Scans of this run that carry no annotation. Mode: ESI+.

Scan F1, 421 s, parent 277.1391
s (>50%): 277.137. m (10-50%): 81.071	131.002	149.010	156.036	167.024	229.998	231.931	234.953. w (<10%): 135.126	149.128	244.952	252.953	268.882.

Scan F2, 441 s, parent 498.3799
s (>50%): 236.150	498.385. m (10-50%): 125.003	158.174	184.072	259.094	336.894	369.884	396.856	400.363	429.115	432.411	450.838	496.334.

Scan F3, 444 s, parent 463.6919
s (>50%): 463.690. m (10-50%): 130.051. w (<10%): 76.038	84.041	177.038	335.261	338.904	383.176	399.172	426.180	426.679	439.187	455.172	455.670.

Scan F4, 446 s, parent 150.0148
s (>50%): 150.014. m (10-50%): 135.029. w (<10%): 110.008.

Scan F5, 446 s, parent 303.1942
s (>50%): 303.192. m (10-50%): 170.125	245.116	269.915	290.085. w (<10%): 128.985	168.000	173.093	173.140	217.050	232.067	244.911	261.008	290.111.

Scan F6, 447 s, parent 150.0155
s (>50%): 150.017. m (10-50%): 122.018	130.939	131.068	146.030.

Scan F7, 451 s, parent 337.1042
s (>50%): 337.108. m (10-50%): 93.079	155.086	226.975	294.918	303.927	306.108	321.910. w (<10%): 81.072	129.069	154.089	251.035	314.912	316.169.

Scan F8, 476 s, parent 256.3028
s (>50%): 229.048. m (10-50%): 85.099	174.034	176.106	189.054	202.025	203.073	205.048	205.923	217.046	227.085	243.070	248.935	252.950.

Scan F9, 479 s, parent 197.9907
s (>50%): 174.972. m (10-50%): 80.062	151.982	156.961	176.972	194.055. w (<10%): 167.020	171.114	175.970	176.110	177.039	183.122	190.964	192.990.

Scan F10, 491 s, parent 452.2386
s (>50%): 285.103	452.237. m (10-50%): 123.119	249.080	303.112	324.112	333.114	410.289. w (<10%): 171.069	215.084	267.087	285.222	318.858	428.834.

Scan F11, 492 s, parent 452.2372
s (>50%): 452.234. m (10-50%): 285.103	324.117. w (<10%): 161.026	215.074	230.087	315.119	352.866	367.365	388.897	390.893	403.403	411.899	450.172.

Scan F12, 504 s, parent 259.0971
s (>50%): 259.099. m (10-50%): 229.050. w (<10%): 171.083	202.027	203.067	205.051	213.060	217.045	217.088	227.072	229.082	234.939	243.063	252.953.

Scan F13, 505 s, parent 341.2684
s (>50%): 341.269. w (<10%): 100.087	162.906	191.904	229.004	229.075	239.943	241.943	281.058	283.019	317.011	322.289	330.386	333.070.

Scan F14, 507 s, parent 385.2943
s (>50%): 385.293. m (10-50%): 379.078. w (<10%): 127.025	242.907	296.870	340.212	353.393	354.915	361.063	365.438	368.288	380.369	383.179	383.715.

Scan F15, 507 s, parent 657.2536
s (>50%): 597.233	657.255. m (10-50%): 569.244	598.239. w (<10%): 441.200	467.171	469.183	481.156	496.172	569.191	570.243	599.234	600.237	629.255.

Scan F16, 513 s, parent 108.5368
s (>50%): 98.513. m (10-50%): 86.010	95.023	96.009. w (<10%): 106.515.

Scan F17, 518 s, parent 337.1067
s (>50%): 337.109. m (10-50%): 95.084. w (<10%): 119.083	140.009	167.036	213.051	225.923	252.914	288.892	306.253	306.903	310.876	310.960	317.950.

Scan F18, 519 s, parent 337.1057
s (>50%): 337.106. m (10-50%): 291.916	300.910	335.310. w (<10%): 143.993	263.887	270.985	284.058	300.221	304.891	306.911	310.899	313.022	332.195.

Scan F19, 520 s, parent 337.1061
s (>50%): 337.108. m (10-50%): 293.194. w (<10%): 166.933	229.106	230.913	247.973	251.160	267.912	273.121	308.906	312.937	314.127	328.001	330.925.

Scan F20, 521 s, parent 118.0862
s (>50%): 118.086. m (10-50%): 117.961	118.124. w (<10%): 116.960	118.056.

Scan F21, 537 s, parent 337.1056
s (>50%): 337.105. m (10-50%): 165.083	281.087	305.197	308.914	316.696	335.184. w (<10%): 151.084	211.070	279.086	304.923	311.890	313.183	314.188.

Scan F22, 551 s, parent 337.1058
s (>50%): 337.105. m (10-50%): 159.129	179.136	199.034	227.031	231.866	267.886	271.072	295.085	299.271	301.895	308.896	309.919. w (<10%): 194.909.

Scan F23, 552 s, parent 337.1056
s (>50%): 337.103. m (10-50%): 80.948	99.079	175.000	280.883	288.900	299.335	304.212	313.134	325.900. w (<10%): 110.071	229.092	229.991	272.154.

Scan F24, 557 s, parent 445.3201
s (>50%): 241.216. m (10-50%): 241.182	427.309. w (<10%): 242.220	316.121	338.882	375.085	398.858	403.198	413.318	422.848	428.314	429.334	434.376.

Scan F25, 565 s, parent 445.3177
s (>50%): 241.217. m (10-50%): 183.176	242.219	427.298. w (<10%): 243.230	261.170	343.266	348.839	351.314	371.882	397.940	427.267	428.313	443.328.

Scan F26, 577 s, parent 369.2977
s (>50%): 369.298. m (10-50%): 339.921. w (<10%): 230.933	269.902	276.989	301.925	309.189	320.896	321.383	322.118	325.040	328.861	348.163	364.077.

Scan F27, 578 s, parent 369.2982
s (>50%): 369.296. m (10-50%): 169.006	240.922	245.945	259.097	263.088	273.106	274.274	299.160	312.382	334.405	341.388	347.895	348.854.

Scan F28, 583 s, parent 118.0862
s (>50%): 118.086. w (<10%): 76.936.

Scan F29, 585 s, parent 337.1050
s (>50%): 337.107. m (10-50%): 83.087	99.079	186.881	204.193	267.118	277.077	290.065	297.856	314.931. w (<10%): 214.841	256.922	261.178	326.915.

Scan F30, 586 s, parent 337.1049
s (>50%): 337.105. m (10-50%): 223.072	254.994	266.951	273.894	281.047	308.910	315.145	321.871	322.300	332.832. w (<10%): 326.095	329.031	335.170.

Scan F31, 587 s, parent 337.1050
s (>50%): 337.108. m (10-50%): 93.073	174.904	248.944	284.985	290.897	330.920. w (<10%): 243.087	248.892	252.920	281.072	299.082	310.840.

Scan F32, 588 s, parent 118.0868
s (>50%): 118.088. m (10-50%): 74.941. w (<10%): 96.996.

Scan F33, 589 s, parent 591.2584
s (>50%): 591.262. m (10-50%): 487.252. w (<10%): 444.231	458.210	459.222	459.253	472.225	473.243	474.243	488.250	517.223	531.239	532.247	589.252.

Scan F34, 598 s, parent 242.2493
s (>50%): 242.252. w (<10%): 75.042	127.978	131.047	173.059	173.109	183.012	189.055	200.051	200.991	202.880	202.932	224.236	238.930.

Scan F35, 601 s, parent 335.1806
s (>50%): 335.180. m (10-50%): 85.102	185.023	189.009	196.811	207.015	221.011	279.075. w (<10%): 150.065	221.033	243.054	261.063	272.896	310.878.

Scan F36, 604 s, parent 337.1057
s (>50%): 331.219	335.223	337.105. m (10-50%): 97.105	185.064	203.024	221.034	222.133	241.232	294.733	303.236	313.209	314.203	335.181.

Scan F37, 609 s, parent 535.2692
s (>50%): 535.270. m (10-50%): 447.217. w (<10%): 330.045	405.202	406.181	419.227	420.228	432.200	433.237	448.226	461.243	506.223	507.284	511.687.

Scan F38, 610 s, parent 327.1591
s (>50%): 140.122	169.028	185.853	218.127	228.093	234.117	236.075	251.286	259.104	261.893	283.151	285.112	297.110	301.135.

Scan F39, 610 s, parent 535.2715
s (>50%): 535.273. m (10-50%): 419.228	447.222. w (<10%): 95.041	405.210	420.233	433.201	433.244	435.149	435.263	463.284	505.233	506.243	507.281.

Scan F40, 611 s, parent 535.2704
s (>50%): 535.271. m (10-50%): 447.225. w (<10%): 165.078	206.920	324.152	365.160	406.214	419.218	421.237	434.224	435.263	448.259	506.239	507.279.

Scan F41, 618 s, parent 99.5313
s (>50%): 97.012	98.011. m (10-50%): 78.997	88.002	97.030.

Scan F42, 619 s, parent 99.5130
s (>50%): 97.010. m (10-50%): 92.945	97.063.

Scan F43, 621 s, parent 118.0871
s (>50%): 118.084. w (<10%): 76.935	94.951	102.954.

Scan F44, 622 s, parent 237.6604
s (>50%): 226.149. m (10-50%): 85.105	149.013	167.023	208.143	217.145	221.064	231.764	235.154. w (<10%): 128.992	131.001	150.022	153.951	172.008.

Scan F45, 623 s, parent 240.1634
s (>50%): 226.152. m (10-50%): 131.002	149.012	167.022	208.143	217.149	227.160. w (<10%): 81.069	173.062	218.145	219.147	226.072	226.090	228.942.

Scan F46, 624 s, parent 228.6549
s (>50%): 187.042. m (10-50%): 116.956	118.967	129.070	145.062	163.044	167.024	175.039	188.047	197.068	201.048	213.052	214.064	217.145.

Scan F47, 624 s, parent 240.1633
s (>50%): 149.013	167.022	217.147	226.152. m (10-50%): 95.083	131.001	227.167	229.156. w (<10%): 81.069	89.058	152.997	185.033	208.139	209.158.

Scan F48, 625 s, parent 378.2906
s (>50%): 378.292. m (10-50%): 359.248. w (<10%): 95.084	112.031	131.000	149.016	223.051	245.160	267.270	341.238	341.306	342.308	359.316	360.245.

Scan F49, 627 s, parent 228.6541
s (>50%): 213.057. m (10-50%): 119.973	129.071	142.992	145.104	147.049	159.050	160.078	173.060	175.037	187.045	197.066	211.070	214.062.

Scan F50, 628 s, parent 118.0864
s (>50%): 118.087. m (10-50%): 116.973	117.961.

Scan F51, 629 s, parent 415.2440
s (>50%): 406.239. m (10-50%): 163.137	277.215	317.174	322.131	330.891	333.171	335.264	351.186	380.865	393.700	396.367	406.743	413.335.

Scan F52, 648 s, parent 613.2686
s (>50%): 613.267. m (10-50%): 425.200	451.205	526.252	527.259	553.254. w (<10%): 250.746	379.203	397.207	442.191	480.211	498.241	535.251	554.254.

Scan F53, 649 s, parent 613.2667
s (>50%): 613.264. m (10-50%): 441.373	469.260	526.258	546.901	553.256. w (<10%): 387.840	462.199	480.016	505.797	527.236	553.205	554.247	596.249.

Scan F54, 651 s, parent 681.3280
s (>50%): 575.268	635.285. m (10-50%): 575.221	576.265	577.265	636.279	637.287. w (<10%): 224.134	351.134	501.221	515.218	519.249	547.278	603.231.

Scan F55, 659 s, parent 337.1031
s (>50%): 337.102. m (10-50%): 195.061	303.914	329.895	335.146. w (<10%): 123.117	170.929	203.039	248.947	271.999	288.864	312.205	322.226	335.257.

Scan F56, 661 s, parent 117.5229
s (>50%): 74.936	96.513	97.522.

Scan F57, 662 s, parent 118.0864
s (>50%): 118.087. w (<10%): 74.939.

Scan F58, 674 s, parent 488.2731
s (>50%): 317.180	488.273. m (10-50%): 103.041	119.958	125.096	156.037	219.053	233.070	280.129	319.183	335.185	336.194	349.137	349.164.

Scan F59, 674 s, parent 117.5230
s (>50%): 76.931	94.945	104.142	112.928	112.966	113.027. m (10-50%): 100.040.

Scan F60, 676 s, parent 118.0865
s (>50%): 118.086. w (<10%): 85.945.

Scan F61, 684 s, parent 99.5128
s (>50%): 97.010	99.512. m (10-50%): 79.000	92.945. w (<10%): 86.534.

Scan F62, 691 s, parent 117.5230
s (>50%): 75.056	103.940. m (10-50%): 104.938.

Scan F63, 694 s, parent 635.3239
s (>50%): 635.323. m (10-50%): 561.286. w (<10%): 432.183	433.240	447.215	459.216	459.252	460.226	461.232	473.234	533.254	562.287	563.305	607.288.

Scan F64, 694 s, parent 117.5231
s (>50%): 100.048.

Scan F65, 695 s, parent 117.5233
s (>50%): 76.922	76.935	94.945.

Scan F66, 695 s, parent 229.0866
s (>50%): 229.088. m (10-50%): 159.045	175.038	213.058. w (<10%): 92.981	119.973	144.056	172.053	181.972	185.060	186.979	211.089	212.085	214.055.

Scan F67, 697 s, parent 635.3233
s (>50%): 635.324. m (10-50%): 561.291. w (<10%): 432.232	447.222	461.222	505.225	515.256	519.244	520.269	535.272	562.284	563.297	598.068	607.292.

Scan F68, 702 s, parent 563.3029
s (>50%): 563.303. m (10-50%): 447.220. w (<10%): 405.206	433.204	433.245	435.258	448.227	461.231	462.247	507.271	535.284	535.316	536.264	536.312.

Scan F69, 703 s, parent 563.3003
s (>50%): 563.303. m (10-50%): 275.033	435.263	461.227	498.776	517.085	518.027	535.271. w (<10%): 295.219	355.892	401.837	463.293	466.263	469.094.

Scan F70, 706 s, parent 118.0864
s (>50%): 118.085. w (<10%): 93.957.

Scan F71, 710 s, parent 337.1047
s (>50%): 337.106. m (10-50%): 118.950	123.092	171.876	220.880	235.248	306.813	308.823	308.888	332.835	335.284. w (<10%): 169.161	288.855	302.289.

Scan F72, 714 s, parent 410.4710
s (>50%): 410.473. w (<10%): 80.949	85.089	109.100	181.925	191.047	204.069	240.871	264.098	323.840	349.669	375.921	389.952	404.866.

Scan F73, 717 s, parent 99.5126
s (>50%): 97.010. m (10-50%): 79.016	89.001	98.010.

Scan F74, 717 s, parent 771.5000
s (>50%): 771.501. w (<10%): 190.919	298.274	357.100	366.302	480.813	492.275	493.281	494.284	519.296	521.318	590.883	768.451	769.478.

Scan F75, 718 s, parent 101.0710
s (>50%): 101.070. m (10-50%): 98.010. w (<10%): 89.003.

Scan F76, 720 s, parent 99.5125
s (>50%): 88.004	97.010. m (10-50%): 76.936	97.029	98.005.

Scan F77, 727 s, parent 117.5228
s (>50%): 76.932.

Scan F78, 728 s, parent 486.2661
s (>50%): 358.149. m (10-50%): 189.005	203.985	243.062	310.095	313.278	324.102	335.150	336.158	356.154	359.144	360.083	484.762	486.266.

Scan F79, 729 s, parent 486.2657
s (>50%): 310.096	358.144. m (10-50%): 147.967	157.022	189.005	213.029	231.078	311.083	311.135	313.279	323.108	359.143	359.659	486.259.

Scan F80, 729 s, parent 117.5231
s (>50%): 75.063	115.962.

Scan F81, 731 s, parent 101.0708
s (>50%): 101.070. m (10-50%): 98.009.

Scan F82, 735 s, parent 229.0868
s (>50%): 229.089. m (10-50%): 155.089	175.041	181.979	213.052. w (<10%): 119.975	132.083	141.958	145.954	172.071	183.084	200.975	213.124	227.072.

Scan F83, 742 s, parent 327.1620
s (>50%): 261.896	327.164. m (10-50%): 210.886	228.896	230.876	233.906	243.898	271.098	279.903	280.915	281.907	284.904	297.111	302.925.

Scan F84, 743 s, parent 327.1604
s (>50%): 233.906	239.070	261.892	279.906. m (10-50%): 115.967	235.893	236.280	238.877	243.890	255.064	279.878	284.907	284.972	285.102.

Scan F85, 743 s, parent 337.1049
s (>50%): 337.104. m (10-50%): 79.053	238.135	240.808	280.130	311.891. w (<10%): 150.063	201.005	208.911	209.154	219.916	313.852	315.875	321.315.

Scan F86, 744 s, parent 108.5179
s (>50%): 80.049	86.509	108.515. m (10-50%): 78.270.

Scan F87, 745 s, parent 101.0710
s (>50%): 101.070. w (<10%): 97.010.

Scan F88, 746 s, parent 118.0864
s (>50%): 118.086. w (<10%): 76.935.

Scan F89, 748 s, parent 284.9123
s (>50%): 261.896	279.905. m (10-50%): 116.972	184.888	193.879	210.883	215.889	220.867	233.909	235.896	238.878	243.881	262.897	281.898.

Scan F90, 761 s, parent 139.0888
s (>50%): 83.050	96.053	116.968	121.076.

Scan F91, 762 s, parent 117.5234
s (>50%): 76.934	93.959	102.955.

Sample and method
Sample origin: Citrus sinensis
Acquired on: maXis 4G
Preparation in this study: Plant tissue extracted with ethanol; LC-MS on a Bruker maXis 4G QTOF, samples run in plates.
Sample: genotype: rootstock: Swingle; material: Leaf; hlb disease rating: 1; strain: Hamlin
Title: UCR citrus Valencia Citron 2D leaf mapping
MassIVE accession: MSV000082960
